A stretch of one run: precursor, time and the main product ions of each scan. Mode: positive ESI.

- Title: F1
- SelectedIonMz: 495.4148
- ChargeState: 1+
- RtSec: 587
123.0337[571]
139.9760[10000]
154.0799[2553]
342.1522[6484]
343.1428[411]
356.2076[9142]
358.8378[701]
410.9095[970]
412.9911[585]
424.2555[330]
435.3069[831]
436.8982[1284]
439.0744[821]
440.2698[487]
464.3978[2761]
465.4138[551]
477.2770[2498]
478.2698[1083]

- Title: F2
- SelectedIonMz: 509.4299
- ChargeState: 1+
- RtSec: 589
154.0948[2406]
356.3380[10000]
357.3201[329]
478.3976[2530]
491.4049[448]

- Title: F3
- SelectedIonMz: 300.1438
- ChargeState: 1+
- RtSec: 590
81.0866[860]
144.0362[787]
157.0626[526]
159.0627[984]
167.8994[2393]
184.0965[1575]
197.0204[1395]
200.0919[1653]
240.2647[3093]
241.9582[2225]
244.1138[926]
254.0767[3367]
258.1731[844]
259.0498[1655]
282.1710[7124]
283.1328[10000]
284.1812[2593]
300.1400[8828]

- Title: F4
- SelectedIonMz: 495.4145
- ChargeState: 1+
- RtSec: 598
123.0902[753]
140.0575[10000]
141.1132[736]
154.0605[2181]
342.2142[7972]
355.1266[725]
356.2493[9535]
357.1879[1124]
408.1854[415]
424.2507[622]
435.1281[658]
436.5316[743]
437.3841[1230]
439.2120[2122]
464.2805[2746]
477.2490[1219]
478.3278[1681]
479.2874[563]

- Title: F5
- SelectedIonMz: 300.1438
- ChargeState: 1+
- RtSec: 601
81.0848[4607]
125.0771[917]
163.1442[1592]
169.1072[3488]
199.9264[3382]
222.1374[1127]
227.2147[1173]
230.1100[1801]
240.0938[1879]
241.1782[2772]
242.1113[3120]
256.2061[2331]
258.0966[3508]
258.9240[1031]
268.3109[1328]
272.2314[4626]
282.1698[4881]
283.1630[10000]

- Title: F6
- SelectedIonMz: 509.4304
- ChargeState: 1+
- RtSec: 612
123.1015[447]
154.0836[2949]
356.2697[10000]
357.3008[477]
449.3827[209]
478.3999[2613]
491.3972[322]

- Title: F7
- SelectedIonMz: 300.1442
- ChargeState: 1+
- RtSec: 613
81.0063[599]
125.0997[1053]
156.0136[407]
168.1017[531]
172.1737[2913]
214.9288[2666]
216.1390[1226]
219.1299[346]
234.1898[1805]
241.0899[411]
242.1552[1016]
268.1508[2100]
270.0941[1215]
271.1721[465]
272.1923[1489]
282.1916[6484]
283.1646[10000]

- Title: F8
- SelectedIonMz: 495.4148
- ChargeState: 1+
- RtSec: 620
117.0527[517]
140.0291[10000]
141.0473[1432]
154.1302[2491]
342.2359[6992]
343.2313[590]
355.0399[804]
356.2666[9868]
357.2489[845]
378.9810[715]
435.2175[624]
436.1511[540]
437.0399[953]
439.1002[1263]
464.3477[3197]
476.9178[1464]
477.7704[952]
478.3827[2742]

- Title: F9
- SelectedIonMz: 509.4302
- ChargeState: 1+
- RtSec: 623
123.0341[312]
154.0724[3070]
356.2472[10000]
357.2916[444]
449.1976[231]
478.3196[2779]
491.3628[201]

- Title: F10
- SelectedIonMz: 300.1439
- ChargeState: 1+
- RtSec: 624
80.9755[1505]
88.1212[634]
156.1152[2426]
165.0398[983]
169.2060[2714]
171.1210[1446]
202.0847[2601]
202.9693[1349]
232.0244[1010]
240.2253[1087]
241.1912[907]
242.2040[1301]
254.0851[695]
256.2677[923]
262.0159[1120]
264.2454[892]
269.8649[947]
283.2089[10000]

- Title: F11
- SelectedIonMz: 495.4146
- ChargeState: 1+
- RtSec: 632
123.1477[370]
140.0786[10000]
154.1334[2609]
223.1140[406]
225.1912[668]
342.1772[6863]
355.3167[1556]
356.2268[8630]
357.2278[1483]
435.1133[1393]
435.9480[598]
437.0630[747]
439.2213[762]
445.8874[515]
450.7650[501]
464.3123[2863]
477.4403[1621]
478.3048[3530]

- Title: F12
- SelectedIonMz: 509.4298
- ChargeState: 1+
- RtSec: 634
123.0628[310]
154.0481[2755]
356.2381[10000]
357.2799[536]
478.3996[3316]
491.4902[236]

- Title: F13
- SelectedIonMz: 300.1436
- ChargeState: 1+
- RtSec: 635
133.1474[699]
159.1566[3976]
168.0792[2130]
196.1242[1346]
200.2082[3161]
208.0872[2275]
214.1275[754]
215.1349[5547]
225.0367[1174]
226.1044[1267]
238.1829[1658]
242.1178[3368]
258.2099[990]
259.1852[1458]
282.2871[10000]
283.1710[9382]
284.0367[757]

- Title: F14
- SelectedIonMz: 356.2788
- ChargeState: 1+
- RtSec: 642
81.0931[1364]
84.0922[491]
95.0898[450]
123.0740[10000]
140.0562[8843]
154.1553[2917]
185.1179[867]
198.9975[1236]
217.1823[1153]
220.8897[826]
256.3117[832]
297.0973[1832]
298.9120[734]
300.1858[1439]
315.2393[493]
325.2737[985]
338.2231[1556]
339.1762[938]

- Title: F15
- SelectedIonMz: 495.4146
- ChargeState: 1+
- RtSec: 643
123.0223[332]
140.0656[4331]
141.1678[225]
154.0204[1188]
342.2999[3264]
343.3121[233]
355.3629[464]
356.2546[4810]
357.3934[357]
411.0073[396]
435.0569[507]
437.4919[376]
439.2812[483]
463.2320[311]
464.3201[1731]
477.3196[614]
478.4549[1530]
495.4192[10000]

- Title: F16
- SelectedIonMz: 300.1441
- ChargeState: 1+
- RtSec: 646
121.1139[1147]
132.0313[244]
133.0886[1208]
165.1744[937]
199.0781[601]
200.1625[724]
201.8795[580]
241.0647[464]
242.0284[1161]
257.2614[1614]
258.0029[1060]
259.2928[909]
264.3264[1146]
272.2376[1307]
273.1639[674]
282.3434[1626]
283.2347[10000]

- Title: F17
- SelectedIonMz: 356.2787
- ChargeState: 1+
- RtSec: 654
97.9335[766]
123.0643[10000]
124.1559[567]
140.1326[5220]
154.1173[2529]
185.2214[1040]
199.1250[721]
217.1744[690]
272.0019[527]
280.2414[1194]
281.2367[600]
296.2538[519]
301.0111[455]
311.8748[1153]
324.0096[434]
325.2772[570]
338.3340[2424]
339.3395[998]

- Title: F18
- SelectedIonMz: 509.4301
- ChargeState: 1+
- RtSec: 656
123.0812[252]
154.1039[3450]
356.2471[10000]
357.2961[481]
449.3795[334]
450.9950[419]
478.4338[2401]
479.5190[234]
491.2657[313]

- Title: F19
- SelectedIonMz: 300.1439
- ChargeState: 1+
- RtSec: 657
83.0068[606]
86.0585[1886]
137.0776[398]
173.9416[276]
177.2279[655]
198.9350[371]
225.2715[624]
226.0179[435]
232.0856[374]
242.0863[645]
247.2355[677]
254.3155[1065]
255.0930[508]
257.2554[862]
258.2699[707]
265.1947[579]
281.9547[2122]
283.1714[10000]

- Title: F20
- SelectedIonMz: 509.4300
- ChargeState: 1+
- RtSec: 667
123.0909[430]
154.0889[2861]
356.2619[10000]
357.3214[409]
449.3209[312]
478.3001[2590]

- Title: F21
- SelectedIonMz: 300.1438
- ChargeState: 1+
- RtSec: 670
101.0100[551]
106.0273[628]
137.1702[1541]
146.0761[449]
153.0092[1103]
180.1267[753]
185.1228[1092]
212.1441[862]
226.0304[447]
241.0655[2443]
242.8268[403]
245.0902[947]
254.3056[1462]
258.9499[443]
283.0949[10000]

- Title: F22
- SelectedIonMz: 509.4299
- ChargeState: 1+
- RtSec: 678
123.0903[374]
154.0681[2360]
356.2135[10000]
357.2237[465]
449.3946[234]
478.3994[2692]
479.3644[242]
491.3165[316]

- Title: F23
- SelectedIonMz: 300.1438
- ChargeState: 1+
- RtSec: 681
122.9924[1700]
132.1675[559]
134.9886[947]
138.0044[1043]
167.9973[489]
172.1353[640]
199.1697[1773]
214.9535[649]
240.2843[2358]
241.0274[9759]
242.1033[2589]
258.0936[1355]
259.1012[2314]
266.9866[699]
272.3142[687]
282.1728[4795]
283.2520[10000]

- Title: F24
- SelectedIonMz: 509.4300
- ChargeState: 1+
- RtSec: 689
154.0780[2695]
356.2596[10000]
357.2177[454]
449.3527[217]
478.3589[2430]
491.2855[483]

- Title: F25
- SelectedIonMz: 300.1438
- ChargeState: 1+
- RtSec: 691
81.0345[4312]
84.1041[3801]
107.9809[5768]
114.9939[1423]
130.0973[2780]
172.1506[1039]
188.0891[1069]
215.7846[1372]
231.9293[1659]
240.2658[3309]
241.0319[1917]
241.9325[1198]
254.0475[2250]
256.2691[2812]
258.1929[2358]
270.1903[2105]
272.2324[2764]
283.2134[10000]

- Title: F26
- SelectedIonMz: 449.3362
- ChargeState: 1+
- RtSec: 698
217.1786[1055]
221.1747[2698]
285.0497[3110]
293.3139[1304]
312.9578[3455]
364.0475[1444]
364.7789[2246]
367.0157[3745]
371.2222[3035]
375.2882[1067]
389.1329[5151]
390.0649[4592]
390.9189[6733]
403.1536[2490]
404.8510[2083]
417.1741[1571]
431.2389[10000]
432.3687[5225]

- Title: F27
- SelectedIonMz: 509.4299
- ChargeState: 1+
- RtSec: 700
123.1487[378]
154.0834[2756]
356.2630[10000]
357.2219[486]
478.3523[2589]
479.4592[211]

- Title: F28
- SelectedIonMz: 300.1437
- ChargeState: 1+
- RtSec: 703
85.0060[748]
105.9623[759]
184.9343[545]
199.0686[1776]
212.1826[1685]
223.2461[1041]
226.1776[1732]
240.2849[1458]
241.0130[1142]
242.2632[551]
243.9226[832]
245.1085[2380]
250.8643[607]
257.7914[1427]
264.2637[1098]
265.1275[891]
282.2162[4191]
283.1899[10000]

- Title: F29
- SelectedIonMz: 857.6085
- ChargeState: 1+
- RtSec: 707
215.0700[1333]
541.2763[1190]
576.2668[2197]
711.1357[1050]
721.7782[4224]
738.2570[1473]
741.9424[1692]
751.4418[2316]
770.2830[5044]
772.0495[4553]
773.9482[1243]
789.3498[1588]
796.6486[1093]
797.7411[1444]
798.7397[1891]
799.5425[1851]
828.3394[986]
857.6191[10000]

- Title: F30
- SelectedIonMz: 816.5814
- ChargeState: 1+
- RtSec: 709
101.0595[1028]
111.0440[2437]
129.0547[2230]
147.0652[306]
179.1066[211]
197.1174[815]
215.1279[5688]
283.1909[235]
327.2531[10000]
343.1760[224]
429.2485[2634]
541.3733[2246]
557.2963[276]

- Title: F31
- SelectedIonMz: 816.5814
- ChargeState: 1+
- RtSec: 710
215.0292[222]
327.1465[3958]
429.1329[893]
541.2493[6133]
557.1693[3940]
559.2651[588]
651.2077[780]
669.1952[3262]
686.6989[316]
687.3295[1656]
798.4844[1462]
799.4190[10000]

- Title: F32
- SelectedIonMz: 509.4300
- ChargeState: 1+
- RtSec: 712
123.0167[399]
154.1215[2958]
356.2216[10000]
357.2133[367]
478.3908[3156]
479.4376[224]
491.3916[292]

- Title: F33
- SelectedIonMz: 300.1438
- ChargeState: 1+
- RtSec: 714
100.1107[1754]
158.9906[3347]
168.0105[2329]
234.2614[1265]
237.0378[1520]
241.2476[1490]
242.2068[1370]
242.8674[699]
254.1883[1847]
258.1529[2383]
264.0355[2114]
265.1621[2128]
270.2300[3081]
273.0735[1812]
282.2713[10000]
283.2024[6196]

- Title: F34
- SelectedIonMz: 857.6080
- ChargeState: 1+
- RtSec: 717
227.1024[2652]
357.1180[6995]
429.1630[2825]
669.4249[3891]
685.5914[5742]
721.6057[9201]
722.2566[3320]
724.8483[3855]
770.6112[7554]
772.1584[10000]
775.7745[2912]
794.4980[3080]
796.6399[6067]
799.5735[8930]
812.9499[8492]
813.6749[5364]
839.4293[8696]
848.6846[7993]

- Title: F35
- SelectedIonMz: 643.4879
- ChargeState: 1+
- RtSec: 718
94.1270[5259]
111.0439[5839]
172.0794[5787]
174.9642[5919]
191.1071[5278]
215.1287[10000]
283.1883[5443]
332.3447[4995]
413.5098[5415]
523.5544[4910]
640.0573[5137]

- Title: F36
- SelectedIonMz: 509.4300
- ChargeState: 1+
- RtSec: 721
154.1223[2883]
356.2366[10000]
357.2166[267]
478.2898[2447]
492.3660[267]

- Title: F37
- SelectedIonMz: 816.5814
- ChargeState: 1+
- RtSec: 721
101.0594[1145]
111.0438[2751]
129.0545[2461]
147.0651[352]
179.1065[206]
197.1172[925]
215.1276[6016]
283.1901[285]
327.2527[10000]
343.1758[210]
429.2480[2705]
541.3727[2056]
557.2950[273]

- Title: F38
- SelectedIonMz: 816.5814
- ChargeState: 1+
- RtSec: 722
215.0400[260]
327.1530[3689]
429.1422[1044]
455.2476[230]
541.2572[6196]
557.1571[3540]
559.2654[475]
651.3035[594]
669.1976[3276]
687.2854[1903]
798.4801[1522]
799.4067[10000]

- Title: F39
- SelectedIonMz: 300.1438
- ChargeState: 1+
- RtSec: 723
81.0812[1186]
159.0790[746]
164.9410[271]
168.9472[857]
198.8126[3743]
215.1924[753]
216.1441[666]
239.9870[917]
240.9157[481]
258.1578[1053]
264.0092[1185]
282.2782[10000]
283.2114[5054]

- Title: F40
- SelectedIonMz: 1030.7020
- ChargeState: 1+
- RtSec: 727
101.0595[1254]
111.0439[3406]
129.0546[2957]
147.0652[438]
179.1064[583]
197.1173[1610]
215.1277[8770]
283.1902[770]
327.2528[10000]
343.1748[314]
411.2371[612]
429.2481[5464]
539.2842[361]
541.3729[3220]
557.2950[623]
643.3694[749]
669.4197[297]
755.4944[798]

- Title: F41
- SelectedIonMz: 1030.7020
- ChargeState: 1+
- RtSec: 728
327.1263[3210]
429.1476[2144]
541.2656[6997]
557.1702[2346]
559.2804[296]
643.2621[1732]
651.3769[302]
669.2953[1050]
753.2765[461]
755.3682[10000]
771.2798[5688]
773.2664[891]
865.3336[2139]
883.3594[4575]
901.2745[643]
1011.8348[218]
1012.8818[883]
1013.5416[3484]

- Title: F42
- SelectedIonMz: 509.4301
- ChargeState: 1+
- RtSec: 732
123.0609[432]
154.0449[2665]
356.2121[10000]
357.2218[707]
478.3293[3006]
479.3703[275]
491.3232[243]
492.4410[387]

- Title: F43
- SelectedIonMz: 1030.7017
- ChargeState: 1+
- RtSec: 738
101.0594[1335]
111.0438[3179]
129.0545[2727]
147.0651[436]
179.1065[566]
197.1170[1570]
215.1275[8071]
283.1895[678]
327.2524[10000]
343.1763[327]
411.2380[533]
429.2478[4941]
539.2831[337]
541.3725[3042]
557.2947[534]
643.3671[726]
669.4226[296]
755.4929[742]

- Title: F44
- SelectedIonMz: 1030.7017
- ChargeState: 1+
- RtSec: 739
215.1495[265]
327.2424[3428]
429.2011[2708]
539.3014[312]
541.3237[7070]
557.2348[2927]
643.3417[1761]
651.3004[389]
669.4211[1040]
753.3892[488]
754.8073[347]
755.4467[10000]
771.3672[6123]
773.4122[886]
865.4276[2075]
883.4337[5122]
901.5667[743]
1013.4731[4336]

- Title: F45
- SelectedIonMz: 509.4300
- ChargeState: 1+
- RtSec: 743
123.0361[416]
154.0518[2493]
155.0952[248]
356.2641[10000]
357.3307[561]
478.3026[2431]
479.3920[326]
491.4726[236]
492.4198[267]

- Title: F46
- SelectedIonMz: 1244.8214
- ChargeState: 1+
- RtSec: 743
101.0594[1377]
111.0439[3835]
129.0545[2917]
147.0651[409]
179.1066[883]
197.1172[2072]
215.1276[10000]
283.1900[1204]
301.2014[293]
327.2526[8462]
343.1751[416]
411.2375[1019]
429.2479[6128]
539.2841[627]
541.3726[2849]
557.2943[789]
643.3692[1321]
755.4934[1049]

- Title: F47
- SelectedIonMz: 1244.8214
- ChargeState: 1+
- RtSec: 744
327.2604[2404]
429.2576[2225]
541.3314[4734]
557.2562[1606]
643.3251[2632]
753.3813[575]
755.4579[9277]
771.3961[3945]
857.5243[2081]
865.5173[818]
883.4873[2356]
967.5298[768]
969.5861[10000]
985.4539[4065]
1079.6204[1978]
1097.6128[4375]
1227.2148[823]
1227.8236[1153]

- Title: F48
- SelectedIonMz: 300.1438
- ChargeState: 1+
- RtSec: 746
110.9771[1635]
115.0324[933]
130.1046[444]
173.0064[747]
188.1741[1233]
199.1500[1015]
200.0916[1100]
200.9265[1550]
217.9814[970]
219.1733[595]
226.1884[649]
240.2582[533]
242.0054[1221]
243.1761[644]
252.2128[735]
265.3229[643]
282.2886[5132]
283.2128[10000]

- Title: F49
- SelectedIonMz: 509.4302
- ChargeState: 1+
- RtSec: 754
123.0092[232]
154.0909[2360]
356.2803[7681]
357.2029[458]
478.3879[2644]
479.4794[166]
491.3056[251]
509.4264[10000]

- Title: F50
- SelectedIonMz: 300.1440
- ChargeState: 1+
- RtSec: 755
76.1062[924]
80.8748[862]
138.1562[759]
147.8980[587]
168.0544[1959]
176.1296[1864]
200.1505[2953]
214.8536[1082]
227.1571[513]
240.1455[1373]
241.1889[1384]
242.0870[3925]
243.1488[989]
244.2456[937]
257.3166[2805]
282.2267[9797]
283.2137[10000]

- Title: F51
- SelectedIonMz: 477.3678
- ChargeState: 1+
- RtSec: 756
197.2184[1597]
240.2375[1349]
317.3440[931]
340.8757[1236]
362.8708[944]
371.1178[1066]
392.0790[1749]
392.9741[2328]
417.1067[1598]
418.1776[2035]
419.2039[1630]
420.2423[869]
435.9711[1063]
440.8958[1708]
445.1264[987]
459.2202[3860]
460.2722[10000]
468.9462[1329]

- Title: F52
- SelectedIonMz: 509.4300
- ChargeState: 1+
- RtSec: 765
123.0549[606]
154.0481[2359]
356.2276[10000]
357.1821[291]
478.3747[2403]
491.1738[313]
492.3762[687]

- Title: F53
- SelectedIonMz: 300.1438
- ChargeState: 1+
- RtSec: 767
80.9632[1679]
100.1007[1055]
105.8736[1415]
107.9021[1989]
158.1027[5262]
161.9085[725]
168.8545[1993]
199.0164[2160]
200.1240[3844]
214.9537[4311]
223.0456[1213]
240.0497[3253]
241.9951[10000]
242.8140[1877]
258.2444[6668]
259.1878[597]
272.9048[1765]
283.9902[965]

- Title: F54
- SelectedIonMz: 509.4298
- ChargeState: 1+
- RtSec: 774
123.0214[236]
154.0652[2842]
356.2126[10000]
357.1843[542]
478.3299[3292]
492.3715[610]

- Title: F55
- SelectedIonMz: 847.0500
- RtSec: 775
214.9775[1066]
327.1552[3286]
328.3104[2979]
329.3000[1115]
455.2773[1000]
541.2750[1384]
542.4301[1328]
543.4001[709]
601.6681[690]
670.4696[664]
700.3617[653]
708.6964[10000]
709.4240[4292]
773.3185[888]
781.7513[1542]
782.4658[779]
828.8376[581]
829.7991[1515]

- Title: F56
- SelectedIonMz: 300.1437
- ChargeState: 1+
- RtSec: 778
81.0053[988]
88.0239[536]
108.0268[894]
132.9911[319]
177.1788[264]
190.2001[443]
199.1266[627]
200.1180[1080]
213.1329[594]
214.9685[1266]
225.2601[671]
239.9549[1973]
247.1748[469]
251.2312[244]
254.2167[1455]
278.0972[1553]
282.2445[1940]
283.2127[10000]

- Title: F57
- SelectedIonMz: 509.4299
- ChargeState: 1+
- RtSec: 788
123.0671[382]
154.0395[2660]
356.2103[10000]
357.3567[534]
478.3083[2996]
491.2816[351]
492.3579[648]

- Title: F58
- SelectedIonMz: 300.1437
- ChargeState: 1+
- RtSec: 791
99.0045[1327]
164.9640[326]
172.1523[486]
172.9281[230]
188.1711[909]
254.1450[1775]
256.0739[351]
257.0146[1588]
258.0187[1471]
264.1696[284]
281.3284[1674]
283.2527[10000]

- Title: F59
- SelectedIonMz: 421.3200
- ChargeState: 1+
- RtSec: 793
72.0412[840]
86.1050[1981]
127.0421[9673]
128.0911[7080]
129.0708[1699]
148.9133[2208]
150.0301[1488]
150.9306[1020]
167.0063[424]
273.7692[376]
275.0756[3403]
276.1498[7515]
277.1316[10000]
293.0667[1177]
294.1512[5557]
295.1500[4941]
361.3138[250]
403.4579[482]

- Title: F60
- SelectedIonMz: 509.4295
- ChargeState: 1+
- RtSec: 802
123.0256[252]
154.1484[3112]
356.2471[10000]
357.2896[588]
449.2047[235]
478.3796[3056]
491.1749[438]
492.3778[606]

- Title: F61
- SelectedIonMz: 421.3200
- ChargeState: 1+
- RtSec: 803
71.0205[1995]
72.0429[751]
85.0483[3413]
86.0614[1626]
127.0089[9092]
127.9894[6104]
129.0589[1376]
148.9595[2463]
149.9796[2632]
150.9509[941]
169.0179[261]
275.0360[4141]
276.1249[9785]
277.0858[10000]
292.9578[762]
294.1737[2878]
295.0737[5015]
403.3685[488]

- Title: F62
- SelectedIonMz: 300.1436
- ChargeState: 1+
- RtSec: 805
88.0751[2225]
101.0735[1026]
114.0134[2184]
118.0048[3325]
123.9867[1303]
164.9069[1323]
172.9160[2911]
199.0030[848]
199.9749[4254]
208.9813[2250]
215.0725[4216]
222.1251[3348]
240.1542[4910]
242.0219[3373]
244.0562[1117]
255.2015[1553]
282.2647[4500]
283.1747[10000]

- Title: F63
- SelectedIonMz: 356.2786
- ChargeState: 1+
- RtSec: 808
98.0958[912]
122.9826[7578]
140.0786[10000]
154.1043[2253]
185.2272[1074]
199.1883[1666]
203.1090[629]
238.7686[444]
267.9779[3191]
268.9590[945]
277.1079[493]
296.1029[1373]
299.0828[528]
300.2482[889]
311.3146[473]
338.3041[1092]
340.0640[1090]
340.9819[764]

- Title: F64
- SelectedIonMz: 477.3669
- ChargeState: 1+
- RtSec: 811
252.9663[1581]
301.0930[2712]
331.2244[1754]
337.2343[2593]
338.2787[3784]
342.0925[2250]
345.9329[2240]
350.9314[1445]
353.0693[1379]
357.1315[1909]
358.8770[1707]
377.6648[2167]
391.7339[1298]
392.9041[2096]
417.7641[7280]
419.1185[1683]
459.4295[10000]
460.2726[7695]

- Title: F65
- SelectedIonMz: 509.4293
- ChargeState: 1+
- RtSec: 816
123.1189[270]
154.1592[2597]
155.1644[245]
356.2562[10000]
357.2006[848]
392.6927[205]
424.8097[207]
478.4228[2498]
479.4175[428]
491.2570[368]
492.3823[219]

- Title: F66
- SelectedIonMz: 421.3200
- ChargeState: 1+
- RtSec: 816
128.9532[531]
146.9821[908]
149.0233[10000]
150.0266[8936]
151.0276[3384]
176.7989[282]
176.8042[269]
224.9703[393]
294.8174[351]
321.1430[2423]
353.7296[282]
353.7450[293]

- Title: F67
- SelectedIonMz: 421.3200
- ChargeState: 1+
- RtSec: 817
71.0682[1406]
72.0111[450]
85.1001[3247]
127.0308[6787]
128.0483[5332]
129.0284[998]
148.9106[3193]
149.9341[2241]
150.9150[1017]
275.0095[4233]
276.0862[8052]
277.1211[10000]
293.2395[794]
294.1665[2406]
295.1258[2869]
362.7222[228]
403.3357[392]

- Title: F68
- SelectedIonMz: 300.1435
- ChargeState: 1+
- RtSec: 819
101.9615[910]
126.0122[691]
149.0879[605]
170.0577[1575]
174.2267[662]
218.8597[636]
221.2616[1054]
240.0113[1382]
254.1731[1169]
256.1568[967]
258.3183[1168]
264.0627[2348]
272.0934[1459]
282.1700[1476]
283.1779[10000]

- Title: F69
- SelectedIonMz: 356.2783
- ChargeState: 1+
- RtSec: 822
81.0874[759]
123.0742[10000]
138.9763[599]
140.0251[7876]
154.0627[2404]
171.0765[485]
185.1223[1019]
199.1022[3584]
272.0303[765]
295.9239[720]
296.9357[1011]
297.9313[928]
299.0630[1284]
300.1628[563]
311.1340[744]
325.2747[482]
338.0395[1467]
339.2130[711]

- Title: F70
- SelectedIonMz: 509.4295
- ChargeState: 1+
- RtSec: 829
123.1467[283]
154.0478[3148]
356.2348[10000]
357.2649[248]
449.5066[201]
478.4075[2937]
491.3975[393]
492.4197[230]

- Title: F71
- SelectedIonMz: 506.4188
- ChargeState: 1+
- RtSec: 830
275.2005[315]
329.3680[292]
419.3441[10000]
421.9377[365]
446.7360[346]
448.8418[343]
464.2975[231]
488.5587[644]
489.4250[567]

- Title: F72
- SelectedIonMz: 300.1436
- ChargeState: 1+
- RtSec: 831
106.1358[842]
123.1220[447]
199.1779[406]
200.1892[844]
215.0163[214]
241.0796[833]
242.1741[1406]
243.0155[283]
243.9225[1214]
257.1501[655]
266.3280[607]
282.2557[1021]
283.3456[10000]

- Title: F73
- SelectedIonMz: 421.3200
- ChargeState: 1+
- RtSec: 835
72.1055[405]
86.0517[1125]
127.0671[5854]
128.0473[3701]
129.0618[894]
148.9621[4856]
149.9738[3440]
150.9905[1959]
239.2157[423]
274.0072[264]
275.1862[4111]
276.1473[7632]
277.1412[10000]
293.0298[431]
294.1751[1813]
295.2279[2162]
403.4283[715]
404.3253[237]

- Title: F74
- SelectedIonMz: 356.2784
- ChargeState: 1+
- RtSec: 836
123.0924[10000]
140.1164[8677]
154.0934[1355]
180.9030[397]
185.1375[779]
218.8812[369]
245.0737[374]
255.2811[488]
282.2772[465]
294.9417[450]
296.1633[977]
296.8302[403]
298.9117[543]
300.1710[1044]
311.1646[417]
325.2719[980]
337.9987[2952]
339.1978[2119]

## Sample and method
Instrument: LTQ Velos ETD
This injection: method: LC-MS/MS lipidomics, positive mode; run type: blank
Project: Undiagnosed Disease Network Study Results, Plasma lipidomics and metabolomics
